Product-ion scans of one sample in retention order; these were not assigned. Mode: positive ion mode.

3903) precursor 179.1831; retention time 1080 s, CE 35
"72.0989","100" "161.2103","74" "75.0180","62" "151.1617","38"

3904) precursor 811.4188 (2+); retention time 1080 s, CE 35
"736.8370","100" "680.2665","47" "737.5038","23" "680.9534","16" "723.0114","15" "1165.5505","15" "788.3262","14" "666.4637","12" "1164.6489","10" "793.5551","9"

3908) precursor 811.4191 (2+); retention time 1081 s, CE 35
"736.8205","100" "680.2811","42" "737.5163","23" "1165.5410","19" "681.1204","15" "788.2700","14" "722.9984","13" "666.4988","11" "793.6093","9" "1222.5249","9"

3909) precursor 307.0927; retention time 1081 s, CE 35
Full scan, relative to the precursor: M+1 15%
"289.0697","100" "290.1872","21" "260.9496","18" "192.0705","12"

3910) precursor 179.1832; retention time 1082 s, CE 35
"155.0901","100" "161.0796","18"

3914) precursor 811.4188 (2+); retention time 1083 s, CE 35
"736.7797","100" "680.5878","48" "737.4237","30" "679.9587","24" "788.5502","23" "1165.5023","19" "722.9135","16" "666.4777","14" "1164.5459","11" "1222.4923","9"

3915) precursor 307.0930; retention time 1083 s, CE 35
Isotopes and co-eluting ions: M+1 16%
"289.0131","100" "260.9780","20" "192.1561","12" "290.2302","10"

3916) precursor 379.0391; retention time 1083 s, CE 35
"311.0027","100" "310.0459","35"

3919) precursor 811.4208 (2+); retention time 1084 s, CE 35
"736.7656","100" "680.2369","43" "737.4780","28" "788.5319","22" "722.7939","16" "1165.5311","16" "680.9935","15" "666.1646","12" "1042.9452","10" "1164.5422","9"

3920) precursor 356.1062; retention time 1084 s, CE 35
"164.0983","100" "163.0718","82" "338.3177","8"

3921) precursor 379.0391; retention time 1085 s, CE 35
"311.0183","100" "310.1309","40"

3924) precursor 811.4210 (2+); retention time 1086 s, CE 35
"736.9293","100" "680.2704","38" "1043.0795","21" "788.5829","19" "1165.4956","15" "1037.1399","12" "666.3035","11" "722.8528","11" "681.0526","10" "793.5928","10"

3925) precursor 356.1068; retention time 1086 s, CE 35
"164.1137","100" "163.0730","78" "266.1387","6"

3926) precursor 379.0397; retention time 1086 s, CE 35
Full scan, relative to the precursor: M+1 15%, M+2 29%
"310.9948","100" "309.9952","32"

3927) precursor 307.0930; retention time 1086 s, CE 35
"288.9957","100" "290.1424","24" "260.9995","18" "192.1565","13"

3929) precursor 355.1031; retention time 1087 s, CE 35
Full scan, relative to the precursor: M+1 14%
"163.0673","100"

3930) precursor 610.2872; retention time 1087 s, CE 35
"398.2392","100" "449.2763","95" "448.3304","66" "397.2350","47" "578.2313","36" "592.3019","20" "366.2001","15" "195.0501","11" "437.2631","11" "369.2849","10"

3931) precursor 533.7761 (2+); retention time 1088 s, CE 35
"452.8380","100" "515.1425","97" "525.2290","81" "516.2178","78" "444.0490","74" "413.7607","54" "386.2193","45" "412.5185","43" "435.1779","39" "466.6199","39"

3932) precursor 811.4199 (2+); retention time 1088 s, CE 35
"736.9830","100" "680.5687","45" "679.9683","21" "723.0130","17" "1165.4998","16" "788.3084","14" "1043.0867","13" "666.1407","13" "736.2945","13" "1222.5372","10"

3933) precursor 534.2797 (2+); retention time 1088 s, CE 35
"702.0168","100" "516.2382","81" "524.9125","40" "452.8287","39" "392.2463","36" "444.2358","21" "707.0679","21" "598.3206","20" "490.2961","20" "436.4566","18"

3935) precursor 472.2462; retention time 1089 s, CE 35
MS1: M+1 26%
"455.2639","100" "454.3021","55" "383.1664","32" "401.2137","21" "384.1355","16" "397.1677","14" "456.3701","7"

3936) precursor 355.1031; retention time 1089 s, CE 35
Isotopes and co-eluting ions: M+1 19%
"163.0264","100"

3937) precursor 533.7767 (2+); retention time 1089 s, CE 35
"516.2129","100" "515.2205","83" "498.0070","37" "501.1627","37" "502.2857","35" "484.6575","34" "801.6072","34" "452.8520","33" "437.6295","29" "517.2834","28"

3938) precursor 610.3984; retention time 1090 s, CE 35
"449.2202","100" "398.2710","99" "397.2736","46" "448.2177","46" "578.2609","31" "592.2753","27" "195.1553","15" "366.2169","13" "437.2222","12" "369.3040","12"

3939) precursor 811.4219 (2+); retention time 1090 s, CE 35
"736.8240","100" "680.5207","49" "737.5717","24" "788.4826","22" "1165.5535","18" "722.8169","14" "666.2651","12" "679.9181","10" "1222.5380","9" "1164.5382","7"

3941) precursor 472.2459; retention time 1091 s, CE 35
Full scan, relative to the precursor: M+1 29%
"455.2928","100" "454.2830","60" "383.2160","38" "401.1436","25" "384.2066","17" "397.1932","14" "456.2891","7"

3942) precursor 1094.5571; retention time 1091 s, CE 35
"1078.4950","100" "1076.3910","60" "1074.5275","42" "1064.5349","37" "1045.8276","32" "1039.6495","29" "1068.2319","29"

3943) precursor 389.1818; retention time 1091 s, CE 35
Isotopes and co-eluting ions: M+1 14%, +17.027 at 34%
"371.3152","100" "327.2043","43" "379.9059","40" "372.3128","35" "353.4177","26" "329.3183","18" "357.3937","18" "368.2648","18" "227.1416","15" "273.3311","8"

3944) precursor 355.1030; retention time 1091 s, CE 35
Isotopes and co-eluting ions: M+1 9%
"163.0715","100"

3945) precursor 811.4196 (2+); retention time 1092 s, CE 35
"736.9117","100" "680.3958","43" "1165.4865","13" "666.4335","12" "788.3047","11" "722.8130","9" "793.5905","8" "789.0014","6" "1164.4641","5" "728.1484","5"

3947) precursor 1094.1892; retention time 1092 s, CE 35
"1076.4242","100" "1072.0562","31" "1069.5789","22" "1057.5696","21"

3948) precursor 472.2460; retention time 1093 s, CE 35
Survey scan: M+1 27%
"455.2596","100" "454.2934","56" "383.2107","33" "401.2070","21" "384.2278","14" "397.2045","14" "456.2433","6"

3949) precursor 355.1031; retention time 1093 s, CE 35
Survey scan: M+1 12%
"163.0643","100"

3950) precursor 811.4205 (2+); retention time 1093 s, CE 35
"736.8241","100" "680.2370","50" "737.5376","23" "788.5628","21" "1165.5608","15" "681.1255","15" "723.0416","13" "666.2483","12" "1164.5861","10" "728.1910","9"

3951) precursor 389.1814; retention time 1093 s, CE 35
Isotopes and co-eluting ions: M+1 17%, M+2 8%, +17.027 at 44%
"371.1234","100" "380.2139","61" "353.3509","30" "372.2017","23" "308.1337","23" "343.3437","21" "181.1442","18" "227.1971","17" "335.2497","14" "327.3599","12"

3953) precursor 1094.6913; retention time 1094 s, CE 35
"1076.1409","100" "1078.1736","83" "1074.5800","54" "1061.2336","34"

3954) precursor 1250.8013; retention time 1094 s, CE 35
"1228.0750","100" "1219.4497","40" "1216.4440","37" "1210.3420","30" "1206.0608","30" "1221.9988","30" "1229.9156","25" "1225.6820","23" "1233.8164","23" "1205.4259","21"

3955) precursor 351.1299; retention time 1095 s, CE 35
"333.4094","100" "332.6788","93" "294.3111","73" "323.1529","60" "330.3973","44" "174.9936","41" "146.9919","40" "334.3308","34" "291.2726","33" "344.9466","33"

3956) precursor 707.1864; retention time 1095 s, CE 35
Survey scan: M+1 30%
"323.0758","100" "514.7715","26" "689.2650","24" "497.0909","10"

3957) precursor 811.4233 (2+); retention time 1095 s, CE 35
"737.0511","100" "680.4114","58" "736.4454","22" "788.5350","21" "1165.5627","18" "722.8521","13" "666.5256","12" "793.6751","12" "1222.5381","8" "1066.5073","7"

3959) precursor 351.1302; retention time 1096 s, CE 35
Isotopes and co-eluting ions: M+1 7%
"333.0187","100" "342.2581","46" "277.3370","38" "323.1850","34" "250.9678","24" "309.3668","23" "121.0496","22" "174.8943","22" "315.2183","21" "285.1182","16"

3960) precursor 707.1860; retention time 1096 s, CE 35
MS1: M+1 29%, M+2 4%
"323.0936","100" "514.8143","22" "689.3196","19" "497.1688","10" "663.3256","4"

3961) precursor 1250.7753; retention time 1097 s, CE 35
"1206.2883","100" "1222.5051","92" "1221.5795","67" "1213.2853","55" "968.4110","43" "1210.4962","42" "1218.0986","41" "1144.5203","32" "1196.3591","29" "1214.0122","26"

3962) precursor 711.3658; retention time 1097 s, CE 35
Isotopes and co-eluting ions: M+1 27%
"531.3132","100" "293.2285","65" "693.3691","24" "222.1720","18"

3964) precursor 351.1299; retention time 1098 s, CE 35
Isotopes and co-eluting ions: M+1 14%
"333.1716","100" "342.7171","52" "307.9961","28" "277.2509","26" "307.0463","24" "305.2386","19" "315.3846","19" "323.1201","17" "279.1741","16" "339.2762","15"

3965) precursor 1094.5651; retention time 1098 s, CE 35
"1069.1685","100" "1078.2458","62" "1076.7957","43" "1075.8044","33" "1072.0393","28"

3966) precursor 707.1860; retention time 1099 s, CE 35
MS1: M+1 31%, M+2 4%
"323.1552","100" "689.3064","26" "514.9346","21" "497.0818","8"

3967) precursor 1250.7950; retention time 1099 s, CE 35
"1230.3318","100" "1235.1191","64" "1224.7183","63" "1232.5586","57" "1172.5718","42" "1192.3682","39" "1228.3860","39" "1207.8882","37" "1220.7587","35" "1222.1655","31"

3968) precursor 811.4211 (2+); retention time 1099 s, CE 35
"736.8467","100" "680.2518","46" "788.5325","27" "737.6254","26" "1165.5195","20" "666.1921","16" "681.0402","15" "723.0264","14" "793.6125","14" "1164.5225","9"

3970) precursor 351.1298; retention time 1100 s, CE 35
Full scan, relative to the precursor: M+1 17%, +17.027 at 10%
"333.1613","100" "305.0052","25" "301.2790","16" "291.2001","12" "155.1792","12" "180.2010","9" "323.3403","9" "342.7185","9" "147.1161","8" "298.3284","8"

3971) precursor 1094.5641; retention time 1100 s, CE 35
"1072.6196","100" "1076.1764","81" "1078.6860","70" "1074.6525","58" "1079.9043","49"

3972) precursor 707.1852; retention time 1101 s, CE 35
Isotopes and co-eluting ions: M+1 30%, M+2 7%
"323.1818","100" "689.4208","47" "514.5735","16" "497.1523","16" "688.7982","14" "515.2125","11" "494.2460","9" "485.9228","6" "663.4244","4" "690.6529","4"

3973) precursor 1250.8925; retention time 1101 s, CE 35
"1230.2825","100" "1228.0847","63" "1199.6649","49" "1189.2894","40" "1225.8698","36" "1197.8925","35" "1227.1135","34" "1197.1030","32" "1220.6531","31" "1229.3140","28"

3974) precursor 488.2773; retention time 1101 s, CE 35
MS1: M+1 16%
"236.1580","100" "471.3487","18" "470.3542","9" "179.0748","4"

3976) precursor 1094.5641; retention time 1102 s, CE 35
"1074.6355","100" "1078.8087","74" "1075.9199","71" "1071.4810","49"

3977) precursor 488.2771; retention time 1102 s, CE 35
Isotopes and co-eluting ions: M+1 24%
"236.1134","100" "471.2867","20" "470.3125","7" "222.1880","7" "179.0814","5"

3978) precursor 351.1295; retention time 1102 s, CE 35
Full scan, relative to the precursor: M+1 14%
"333.0133","100" "305.3013","29" "327.8667","25" "155.0300","23" "341.7004","19" "307.2509","17" "294.0676","15" "323.2400","15" "185.2066","13" "286.9042","12"

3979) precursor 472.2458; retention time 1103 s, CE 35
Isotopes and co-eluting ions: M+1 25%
"455.2393","100" "454.3696","59" "383.3094","12" "397.2234","11" "401.1616","9" "236.1268","7" "456.1915","6" "373.1886","5"

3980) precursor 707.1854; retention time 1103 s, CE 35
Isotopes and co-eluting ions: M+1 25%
"689.3021","100" "323.1168","63" "497.1228","9" "514.7213","7" "545.3798","7" "680.4635","7" "663.3775","6" "655.0854","6" "359.1971","5" "495.3635","5"

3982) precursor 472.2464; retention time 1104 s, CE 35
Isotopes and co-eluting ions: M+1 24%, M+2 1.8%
"455.2738","100" "454.3029","44" "383.2265","12" "397.1549","8" "456.3493","8" "401.2723","8" "236.2473","6" "373.2078","5"

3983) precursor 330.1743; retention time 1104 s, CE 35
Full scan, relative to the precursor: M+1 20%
"209.0978","100" "122.0830","18" "188.1608","6"

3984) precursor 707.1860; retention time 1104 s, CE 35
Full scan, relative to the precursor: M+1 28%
"689.3821","100" "323.0389","47" "515.0269","17" "497.0605","13" "688.7773","9" "663.2286","8" "645.3071","6" "642.2172","5" "650.5495","4" "623.2532","4"

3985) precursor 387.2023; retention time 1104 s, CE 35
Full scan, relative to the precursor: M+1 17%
"225.0546","100" "207.0223","31" "369.1923","25" "203.1765","12" "137.1585","12" "298.2477","11" "189.2044","10" "370.1453","10" "341.1633","6" "378.2624","6"

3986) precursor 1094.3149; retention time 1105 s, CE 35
"1078.3816","100" "1075.1671","94" "1080.2816","46" "1077.1522","46"

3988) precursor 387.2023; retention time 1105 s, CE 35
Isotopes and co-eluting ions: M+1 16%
"225.0041","100" "207.0586","42" "369.2137","21" "137.1277","15" "203.1970","13" "351.3518","5"

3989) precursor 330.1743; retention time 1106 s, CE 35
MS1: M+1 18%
"209.0970","100" "122.0871","22" "191.2363","17" "188.1136","11"

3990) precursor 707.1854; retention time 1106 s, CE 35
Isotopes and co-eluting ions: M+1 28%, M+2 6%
"689.3616","100" "323.1620","37" "514.8327","18" "663.3211","6" "688.6171","6" "672.3787","5" "661.4475","5" "645.4617","4" "497.0795","4"

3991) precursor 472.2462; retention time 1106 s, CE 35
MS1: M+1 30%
"455.2924","100" "454.2882","45" "383.1721","10" "401.3066","9" "397.1295","8" "456.3133","8" "236.1515","6" "373.1556","4"

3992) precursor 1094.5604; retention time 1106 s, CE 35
"1076.7686","100" "1076.1101","85" "1074.2162","82" "1079.8528","68" "1079.0679","57" "1077.9034","57" "1067.4336","50"

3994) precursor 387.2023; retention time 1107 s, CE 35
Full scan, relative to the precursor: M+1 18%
"224.9468","100" "369.2289","51" "206.9814","41" "203.1714","16" "351.1276","14" "137.1244","11" "280.3218","10" "184.9600","8" "256.1943","8" "123.1250","6"

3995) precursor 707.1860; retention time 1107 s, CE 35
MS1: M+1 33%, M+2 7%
"689.2746","100" "323.2030","41" "514.9126","16" "497.0316","7" "504.3323","5"

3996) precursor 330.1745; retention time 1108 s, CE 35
"209.1507","100" "188.1657","24" "122.1187","20" "191.1411","15"

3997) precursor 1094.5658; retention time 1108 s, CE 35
"1076.4310","100" "1069.5192","83" "1072.5200","77" "1074.1659","74" "1058.5583","35" "1067.4989","33" "1062.6305","32" "1078.5665","27" "1056.0957","21" "1059.9153","19"

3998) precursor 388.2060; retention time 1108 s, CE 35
"370.2416","100" "371.2866","74" "226.1024","46" "352.0417","34" "225.0920","22" "378.6604","19" "379.6565","17" "365.9484","17" "336.8859","14" "207.9007","14"

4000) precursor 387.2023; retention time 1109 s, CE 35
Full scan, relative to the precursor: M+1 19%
"225.0204","100" "369.1019","96" "351.1327","55" "207.0705","31" "333.2137","12" "245.2298","9" "123.1487","9" "137.1522","7" "256.1525","6" "341.1900","6"

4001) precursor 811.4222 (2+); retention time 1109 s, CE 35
"737.1899","100" "680.3677","72" "736.5693","46" "788.4797","27" "1165.5636","19" "666.4766","15" "1164.6202","12" "793.6458","12" "723.1738","11" "1066.4818","11"

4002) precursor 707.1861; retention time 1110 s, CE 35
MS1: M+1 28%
"689.2823","100" "323.1697","29" "663.2603","11" "515.1076","8" "497.1783","6" "508.2506","5" "694.2968","5" "486.4271","4"

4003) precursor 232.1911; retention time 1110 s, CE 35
"196.1773","100" "214.2005","71" "161.1460","4"

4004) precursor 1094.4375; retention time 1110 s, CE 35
"1076.2563","100" "1078.8081","77" "1075.1582","76" "1060.4338","62" "1064.0952","60" "1072.0220","50"

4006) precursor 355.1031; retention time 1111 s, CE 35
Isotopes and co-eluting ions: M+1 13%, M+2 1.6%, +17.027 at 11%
"163.0404","100" "193.0191","9"

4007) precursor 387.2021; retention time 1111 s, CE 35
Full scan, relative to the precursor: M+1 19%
"369.0991","100" "351.1120","60" "225.1765","58" "207.1640","22" "333.1527","12" "123.1370","10"

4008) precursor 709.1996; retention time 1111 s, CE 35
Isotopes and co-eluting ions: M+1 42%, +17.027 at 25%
"691.3009","100" "293.1614","51" "529.3042","25" "517.1637","23" "222.1824","19" "531.3867","18" "307.2414","17" "690.6760","17" "692.4362","17" "488.3281","8"

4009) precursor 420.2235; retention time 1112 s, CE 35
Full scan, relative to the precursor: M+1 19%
"403.1817","100" "402.2642","92" "378.9559","60" "411.1026","41" "163.1208","32" "164.0678","30" "375.0542","28" "343.9411","27" "258.2268","26" "374.3783","23"

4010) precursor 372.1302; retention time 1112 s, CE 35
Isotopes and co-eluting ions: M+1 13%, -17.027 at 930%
"354.8540","100" "354.1233","16" "327.0539","6" "163.1898","5" "283.1327","5"

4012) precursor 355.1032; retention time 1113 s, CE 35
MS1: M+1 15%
"163.0848","100" "193.0368","9"

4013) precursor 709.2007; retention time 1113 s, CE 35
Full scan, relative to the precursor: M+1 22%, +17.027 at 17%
"691.3616","100" "516.9876","43" "293.3385","34" "690.7548","30" "531.3423","24" "529.3565","23" "222.0770","19" "692.2262","19" "547.4289","16" "307.3374","15"

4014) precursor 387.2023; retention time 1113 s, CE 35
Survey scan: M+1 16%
"369.1728","100" "225.1829","68" "351.1450","66" "333.2313","15"

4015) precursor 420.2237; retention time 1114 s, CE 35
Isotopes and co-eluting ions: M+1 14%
"402.1662","100" "363.2654","80" "403.0757","53" "384.3290","43" "163.0542","39" "240.2517","35" "346.9784","30" "365.3702","26" "258.2651","20" "374.1805","16"

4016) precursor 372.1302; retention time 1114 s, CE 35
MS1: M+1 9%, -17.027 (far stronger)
"355.0429","100" "354.4069","51" "163.0780","10" "336.0929","5"

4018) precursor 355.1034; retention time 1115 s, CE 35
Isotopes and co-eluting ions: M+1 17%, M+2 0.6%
"163.0665","100" "192.9899","8"

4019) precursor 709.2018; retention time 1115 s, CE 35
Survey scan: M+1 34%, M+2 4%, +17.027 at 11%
"691.2180","100" "517.1315","36" "531.2134","24" "293.3079","19" "222.0850","17" "529.3695","14" "545.1957","10" "547.3154","9" "692.3010","9" "354.9422","7"

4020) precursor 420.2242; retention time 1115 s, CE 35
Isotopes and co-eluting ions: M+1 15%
"402.1969","100" "363.3243","86" "411.1323","72" "240.2719","66" "379.0677","50" "313.0436","21" "258.1977","21" "343.0287","20" "346.8432","19" "338.1308","19"

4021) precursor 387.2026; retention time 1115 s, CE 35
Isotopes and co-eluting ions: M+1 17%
"369.0577","100" "351.2503","64" "225.0955","55" "207.2098","30" "333.1264","12"

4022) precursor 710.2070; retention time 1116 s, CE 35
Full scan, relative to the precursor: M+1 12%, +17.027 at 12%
"692.2787","100" "691.3288","65" "531.3993","45" "293.1837","38" "693.4019","30" "517.2362","22" "529.3195","22" "222.1063","22" "294.2281","22" "488.2939","14"

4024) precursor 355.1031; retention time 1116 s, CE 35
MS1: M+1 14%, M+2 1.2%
"163.0387","100" "193.0308","9"

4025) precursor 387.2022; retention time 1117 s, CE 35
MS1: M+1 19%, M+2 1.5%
"369.0759","100" "207.0855","57" "225.1606","52" "351.0827","49" "333.1290","10" "123.1262","6" "189.2102","6" "149.1660","5"

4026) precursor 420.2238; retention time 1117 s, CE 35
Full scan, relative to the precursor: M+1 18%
"363.2249","100" "240.2088","90" "257.9281","63" "375.1799","53" "411.1639","44" "379.1177","36" "374.1065","30" "315.1006","28" "238.0420","27" "403.0954","25"

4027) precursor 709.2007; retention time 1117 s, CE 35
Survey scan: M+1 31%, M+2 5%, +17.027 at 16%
"691.2513","100" "531.2195","79" "293.2904","57" "517.0457","39" "692.2689","19" "222.2559","19" "690.3986","18" "488.3010","17" "471.2836","15" "547.3791","15"

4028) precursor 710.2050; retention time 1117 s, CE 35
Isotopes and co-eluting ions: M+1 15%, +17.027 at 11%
"692.3732","100" "691.6163","70" "531.3951","67" "518.1673","52" "293.1800","51" "532.4491","34" "222.1474","34" "693.3943","29" "545.3448","26" "690.7191","21"

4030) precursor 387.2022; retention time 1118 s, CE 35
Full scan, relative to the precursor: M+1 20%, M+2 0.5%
"207.1539","100" "369.1156","87" "225.1870","51" "351.2881","24" "149.1634","13" "189.2057","11" "333.1382","8" "123.1528","8" "350.6699","4" "163.1267","4"

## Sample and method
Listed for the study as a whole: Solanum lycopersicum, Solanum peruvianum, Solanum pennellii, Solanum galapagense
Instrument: LTQ-FT (Thermo Fisher Scientific)
Sample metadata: organism: Solanum pennellii; tissue: fruit; cultivar: LA0716
Dataset: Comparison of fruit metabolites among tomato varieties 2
